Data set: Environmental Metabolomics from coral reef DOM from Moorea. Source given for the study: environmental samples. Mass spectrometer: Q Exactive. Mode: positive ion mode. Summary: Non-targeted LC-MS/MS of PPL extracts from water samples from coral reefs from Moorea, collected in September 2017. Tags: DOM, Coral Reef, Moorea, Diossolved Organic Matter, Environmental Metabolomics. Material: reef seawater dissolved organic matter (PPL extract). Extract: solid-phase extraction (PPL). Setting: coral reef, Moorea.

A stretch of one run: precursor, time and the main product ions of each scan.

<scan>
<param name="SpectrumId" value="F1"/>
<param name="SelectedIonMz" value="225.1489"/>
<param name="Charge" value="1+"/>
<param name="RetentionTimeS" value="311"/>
<Mz>85.0286 99.0441 107.0856 123.0807 123.1170 151.0756 167.1068 179.1068 207.1382 225.1486</Mz>
<height>9999 2890 1712 1600 6728 1395 1598 1426 9618 3449</height>
</scan>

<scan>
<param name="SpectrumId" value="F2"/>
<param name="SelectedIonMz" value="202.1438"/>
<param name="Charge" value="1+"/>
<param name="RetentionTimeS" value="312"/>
<Mz>111.0806 124.1124 125.0599 128.1069 142.1229 143.0705 170.1178 202.1434</Mz>
<height>161 209 578 213 6274 288 9999 431</height>
</scan>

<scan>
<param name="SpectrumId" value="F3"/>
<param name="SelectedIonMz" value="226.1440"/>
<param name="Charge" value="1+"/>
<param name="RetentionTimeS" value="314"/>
<Mz>81.0702 93.0700 95.0856 107.0856 121.1013 135.1170 145.1013 163.1119 181.1225 226.1432</Mz>
<height>1015 1567 2478 1759 1235 5654 2688 9999 2347 1791</height>
</scan>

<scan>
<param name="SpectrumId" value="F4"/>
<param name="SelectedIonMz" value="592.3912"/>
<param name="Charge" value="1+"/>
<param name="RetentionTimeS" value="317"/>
<Mz>81.0701 87.0442 89.0599 99.0806 133.0861 143.1069 177.1122 187.1332 371.2286 575.3647</Mz>
<height>1341 2035 9999 3508 6201 705 1777 1568 676 2065</height>
</scan>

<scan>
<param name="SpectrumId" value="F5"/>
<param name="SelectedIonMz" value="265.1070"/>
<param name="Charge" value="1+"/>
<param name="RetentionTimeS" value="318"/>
<Mz>149.0236 159.1173 161.0597 189.0551 205.0857 205.1228 207.0656 247.0966 247.1322 265.1071</Mz>
<height>9999 218 478 385 186 179 2761 162 247 2125</height>
</scan>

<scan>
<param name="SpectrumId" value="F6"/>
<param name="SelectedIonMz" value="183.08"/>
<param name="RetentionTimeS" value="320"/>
<Mz>81.0701 82.0735 98.9843 113.9639 116.9949 123.0807 127.0157 148.1204 155.0470 183.0786</Mz>
<height>162 142 9999 214 141 135 3947 192 1269 206</height>
</scan>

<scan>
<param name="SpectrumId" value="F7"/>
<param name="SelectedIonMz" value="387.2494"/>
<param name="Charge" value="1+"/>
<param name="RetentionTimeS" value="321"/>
<Mz>100.1122 111.0443 128.0705 182.1542 210.1492 228.1598 242.1759 337.2125 369.2384 387.2518</Mz>
<height>2218 1063 1262 3071 9999 1745 1776 2881 2429 1110</height>
</scan>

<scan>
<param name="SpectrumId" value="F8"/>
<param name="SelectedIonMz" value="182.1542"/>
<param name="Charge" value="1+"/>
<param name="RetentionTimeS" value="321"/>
<Mz>81.0702 95.0856 105.0701 107.0857 119.0857 121.1014 123.1170 147.1171 165.1277 182.1544</Mz>
<height>9999 1876 2776 1583 2440 2932 5942 8539 3398 2459</height>
</scan>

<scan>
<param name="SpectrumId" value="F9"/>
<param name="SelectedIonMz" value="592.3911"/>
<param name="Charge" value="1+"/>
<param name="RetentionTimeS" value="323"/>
<Mz>81.0701 87.0442 89.0599 99.0806 133.0861 143.1069 177.1125 187.1332 283.1756 575.3644</Mz>
<height>1429 1899 9999 3535 7006 1562 1814 1515 447 1494</height>
</scan>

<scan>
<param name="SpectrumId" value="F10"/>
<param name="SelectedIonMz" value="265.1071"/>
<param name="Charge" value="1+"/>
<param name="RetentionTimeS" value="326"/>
<Mz>149.0236 159.1173 161.0599 163.0756 189.0550 207.0655 219.1384 233.1519 247.1334 265.1072</Mz>
<height>9999 225 431 212 293 4240 233 247 279 2116</height>
</scan>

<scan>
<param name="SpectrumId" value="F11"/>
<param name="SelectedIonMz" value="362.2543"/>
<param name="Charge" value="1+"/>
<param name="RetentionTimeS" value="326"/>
<Mz>76.0396 81.0701 95.0856 109.1014 215.1800 233.1904 251.2007 280.2272 308.2220 326.2328</Mz>
<height>8495 4523 6293 5620 3171 4401 9999 3244 3696 6606</height>
</scan>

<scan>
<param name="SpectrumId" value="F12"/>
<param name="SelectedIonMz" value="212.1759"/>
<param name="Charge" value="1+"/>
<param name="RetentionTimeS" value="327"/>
<Mz>86.0965 88.9526 93.0699 94.0650 119.0605 138.0551 152.1436 166.1229 170.1542 212.1761</Mz>
<height>151 283 149 453 173 170 4253 172 9999 8744</height>
</scan>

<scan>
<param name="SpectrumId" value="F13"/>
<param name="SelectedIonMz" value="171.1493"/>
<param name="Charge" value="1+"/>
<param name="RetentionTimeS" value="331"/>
<Mz>83.0857 89.0710 171.1493</Mz>
<height>1285 7651 9999</height>
</scan>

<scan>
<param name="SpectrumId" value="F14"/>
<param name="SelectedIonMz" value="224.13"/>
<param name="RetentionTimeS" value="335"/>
<Mz>113.9637 141.9590 145.0527 155.9750 159.9693 177.9570 192.1386 200.9727 206.1249 224.1263</Mz>
<height>172 488 179 348 522 134 632 458 191 9999</height>
</scan>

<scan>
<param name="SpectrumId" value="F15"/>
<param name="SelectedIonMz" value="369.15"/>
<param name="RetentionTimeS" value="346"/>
<Mz>175.1119 217.1231 259.1340 273.1116 273.1475 287.1285 305.1380 333.1337 351.1445 351.1815</Mz>
<height>7473 7491 7115 7400 7283 9144 8522 7128 9999 7201</height>
</scan>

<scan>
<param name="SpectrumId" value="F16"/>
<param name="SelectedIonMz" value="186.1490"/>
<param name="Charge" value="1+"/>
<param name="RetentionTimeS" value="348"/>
<Mz>91.0544 93.0700 95.0857 109.1014 119.0857 134.0965 136.1122 137.0963 154.1228 186.1491</Mz>
<height>2544 2167 7406 8422 5522 1440 951 9711 3584 9999</height>
</scan>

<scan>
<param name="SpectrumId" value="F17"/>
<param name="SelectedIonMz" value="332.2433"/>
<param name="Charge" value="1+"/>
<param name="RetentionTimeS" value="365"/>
<Mz>81.0702 90.0551 95.0857 107.0856 109.1014 133.1013 189.1640 207.1747 296.2219 314.2311</Mz>
<height>594 9999 693 474 579 571 1052 649 2220 446</height>
</scan>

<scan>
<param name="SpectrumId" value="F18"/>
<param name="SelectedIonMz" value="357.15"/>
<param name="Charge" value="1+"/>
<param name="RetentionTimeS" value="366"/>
<Mz>111.0054 121.0625 125.0212 149.0575 198.0501 207.0999 209.0788 225.1103 254.2114 269.0995</Mz>
<height>1415 1582 1567 953 1555 1228 9999 1700 1783 958</height>
</scan>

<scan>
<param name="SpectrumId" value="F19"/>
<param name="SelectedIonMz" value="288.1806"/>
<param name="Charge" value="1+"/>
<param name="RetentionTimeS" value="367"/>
<Mz>96.0809 111.0442 114.0915 129.0911 146.1177 206.1179 224.1285 228.1597 256.1546 288.1806</Mz>
<height>2812 1005 9999 2206 1139 2445 4089 1764 3847 1163</height>
</scan>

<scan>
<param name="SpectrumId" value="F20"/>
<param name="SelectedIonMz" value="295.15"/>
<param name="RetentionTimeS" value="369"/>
<Mz>101.0600 189.0913 191.1046 217.1223 231.1385 233.1517 249.1468 259.1320 277.1412 295.1522</Mz>
<height>551 306 625 425 323 6967 3884 390 2964 9999</height>
</scan>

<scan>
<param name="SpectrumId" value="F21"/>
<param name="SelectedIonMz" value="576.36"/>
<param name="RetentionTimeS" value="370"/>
<Mz>81.0701 84.0808 86.0966 87.0445 89.0599 99.0441 117.0545 133.0859 177.1124 559.3356</Mz>
<height>864 593 1737 1950 9999 664 637 7138 2025 554</height>
</scan>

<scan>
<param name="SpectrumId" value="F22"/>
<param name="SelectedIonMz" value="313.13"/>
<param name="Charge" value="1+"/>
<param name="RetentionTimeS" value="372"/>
<Mz>95.0853 119.0856 127.0368 155.0730 189.0913 209.0788 209.9741 213.0737 235.9900 313.1258</Mz>
<height>73 76 264 105 74 3654 208 2023 89 9999</height>
</scan>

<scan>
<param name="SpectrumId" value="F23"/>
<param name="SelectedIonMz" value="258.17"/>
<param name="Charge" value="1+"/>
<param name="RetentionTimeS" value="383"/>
<Mz>85.0648 107.0859 111.0806 113.0598 121.1012 177.1276 195.1383 205.1231 223.1334 241.1438</Mz>
<height>315 323 5756 9999 699 1218 1467 961 4899 3781</height>
</scan>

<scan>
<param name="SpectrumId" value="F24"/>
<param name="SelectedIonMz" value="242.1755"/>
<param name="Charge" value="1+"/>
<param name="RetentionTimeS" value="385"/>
<Mz>95.0857 119.0859 121.1015 161.1327 165.1279 178.0859 179.1432 189.1279 207.1381 225.1492</Mz>
<height>3023 2894 2428 9999 3168 2373 6515 3755 4046 3546</height>
</scan>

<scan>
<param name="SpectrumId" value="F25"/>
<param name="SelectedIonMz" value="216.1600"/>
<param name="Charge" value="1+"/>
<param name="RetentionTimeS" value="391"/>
<Mz>81.0701 93.0701 97.1013 121.1013 138.1279 139.1119 149.0964 156.1387 166.1229 184.1335</Mz>
<height>733 762 693 3918 1395 3239 1096 906 539 9999</height>
</scan>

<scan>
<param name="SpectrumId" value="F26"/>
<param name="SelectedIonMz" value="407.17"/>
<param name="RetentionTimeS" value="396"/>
<Mz>81.0701 87.0443 89.0599 117.0548 133.0862 177.1126 375.2267 389.1581 389.1979 407.1671</Mz>
<height>1157 1125 6703 6132 4406 1405 1296 1522 1730 9999</height>
</scan>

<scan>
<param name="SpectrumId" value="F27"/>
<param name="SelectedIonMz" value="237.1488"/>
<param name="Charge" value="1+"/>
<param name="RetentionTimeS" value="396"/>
<Mz>109.0649 121.0650 135.0806 137.0600 159.1171 163.0756 177.1271 181.0863 219.1384 237.1488</Mz>
<height>384 526 409 422 2228 683 676 1361 829 9999</height>
</scan>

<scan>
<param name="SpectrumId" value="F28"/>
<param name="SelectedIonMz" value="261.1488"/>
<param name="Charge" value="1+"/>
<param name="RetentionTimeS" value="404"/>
<Mz>131.0493 162.1364 163.0758 173.0600 180.1467 201.0913 205.0862 243.1381 244.1628 261.1487</Mz>
<height>3625 1082 1878 5932 2242 1492 3274 1564 2240 9999</height>
</scan>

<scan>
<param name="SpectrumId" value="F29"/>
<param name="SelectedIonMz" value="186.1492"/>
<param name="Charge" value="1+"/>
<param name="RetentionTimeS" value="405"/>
<Mz>81.0701 85.0650 91.0544 107.0857 109.1013 123.1169 133.1014 151.1120 169.1225 186.1495</Mz>
<height>9999 3205 1359 835 1634 4004 3574 2441 1351 743</height>
</scan>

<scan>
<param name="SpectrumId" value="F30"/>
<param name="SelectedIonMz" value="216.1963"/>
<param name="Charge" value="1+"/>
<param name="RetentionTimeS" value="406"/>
<Mz>81.0701 83.0858 95.0857 97.0649 97.1013 107.0857 121.1013 163.1484 181.1589 198.1855</Mz>
<height>3198 4697 2088 1758 3833 3134 2697 9999 4855 2442</height>
</scan>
